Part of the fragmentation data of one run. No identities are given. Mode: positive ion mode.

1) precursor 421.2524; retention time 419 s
138.031 = 12 / 147.037 = 8 / 160.046 = 8 / 182.060 = 11 / 182.950 = 6 / 204.070 = 8 / 205.016 = 7 / 226.085 = 5 / 249.043 = 10 / 257.100 = 4 / 293.068 = 5 / 323.143 = 15 / 381.118 = 4 / 421.252 = 100

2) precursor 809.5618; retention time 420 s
184.073 = 3 / 805.610 = 2 / 806.608 = 1 / 809.561 = 100

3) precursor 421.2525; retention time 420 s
85.100 = 7 / 138.032 = 8 / 160.046 = 10 / 182.057 = 14 / 182.951 = 12 / 204.073 = 15 / 205.016 = 8 / 249.042 = 5 / 293.067 = 7 / 313.276 = 6 / 323.144 = 18 / 324.148 = 6 / 337.093 = 4 / 421.251 = 100

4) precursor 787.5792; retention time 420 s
85.099 = 17 / 87.042 = 15 / 89.057 = 51 / 133.085 = 61 / 177.113 = 42 / 184.073 = 100 / 221.140 = 21 / 265.166 = 14 / 283.264 = 49 / 285.278 = 20 / 329.304 = 24 / 591.363 = 22 / 783.515 = 20 / 787.577 = 98

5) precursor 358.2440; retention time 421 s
81.068 = 53 / 85.099 = 39 / 109.100 = 31 / 146.972 = 54 / 164.983 = 100 / 239.019 = 44 / 239.239 = 61 / 311.163 = 36 / 313.275 = 51 / 314.281 = 41 / 327.159 = 32 / 329.177 = 85 / 330.180 = 29 / 347.187 = 65

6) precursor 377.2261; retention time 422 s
85.099 = 5 / 138.033 = 6 / 147.039 = 10 / 160.045 = 7 / 160.989 = 6 / 182.058 = 6 / 204.071 = 10 / 205.018 = 12 / 249.042 = 10 / 279.117 = 30 / 280.117 = 5 / 293.068 = 9 / 337.095 = 8 / 377.226 = 100

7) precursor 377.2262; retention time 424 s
150.071 = 7 / 160.978 = 8 / 175.114 = 6 / 177.010 = 8 / 182.060 = 18 / 204.070 = 9 / 205.015 = 19 / 249.056 = 11 / 279.121 = 20 / 293.070 = 11 / 324.195 = 11 / 324.690 = 6 / 325.200 = 6 / 377.225 = 100

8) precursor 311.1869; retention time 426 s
85.098 = 9 / 160.993 = 4 / 179.000 = 7 / 204.073 = 4 / 205.015 = 15 / 213.079 = 8 / 231.031 = 3 / 248.032 = 3 / 249.042 = 20 / 251.042 = 3 / 293.068 = 7 / 294.070 = 4 / 309.319 = 4 / 311.187 = 100

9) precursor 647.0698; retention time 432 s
89.057 = 5 / 133.085 = 11 / 144.076 = 5 / 182.061 = 5 / 184.076 = 9 / 204.073 = 4 / 460.389 = 4 / 631.687 = 4 / 639.395 = 4 / 643.426 = 5 / 644.453 = 4 / 645.080 = 21 / 645.420 = 18 / 647.069 = 100

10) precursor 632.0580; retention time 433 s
89.058 = 9 / 138.031 = 4 / 160.048 = 4 / 177.113 = 7 / 325.272 = 5 / 326.276 = 6 / 617.005 = 7 / 617.338 = 4 / 628.414 = 4 / 628.909 = 5 / 629.416 = 5 / 630.052 = 8 / 630.407 = 14 / 632.057 = 100

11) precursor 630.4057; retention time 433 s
89.058 = 24 / 133.085 = 29 / 166.089 = 16 / 177.113 = 15 / 325.271 = 100 / 326.274 = 42 / 613.355 = 26 / 616.673 = 16 / 625.069 = 38 / 628.031 = 32 / 628.362 = 31 / 628.403 = 33 / 628.902 = 25 / 630.408 = 65

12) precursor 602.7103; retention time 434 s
85.099 = 4 / 89.058 = 10 / 133.084 = 8 / 144.077 = 3 / 155.100 = 3 / 166.092 = 3 / 177.113 = 4 / 210.115 = 4 / 595.381 = 4 / 595.716 = 3 / 600.415 = 4 / 600.703 = 3 / 601.051 = 15 / 602.708 = 100
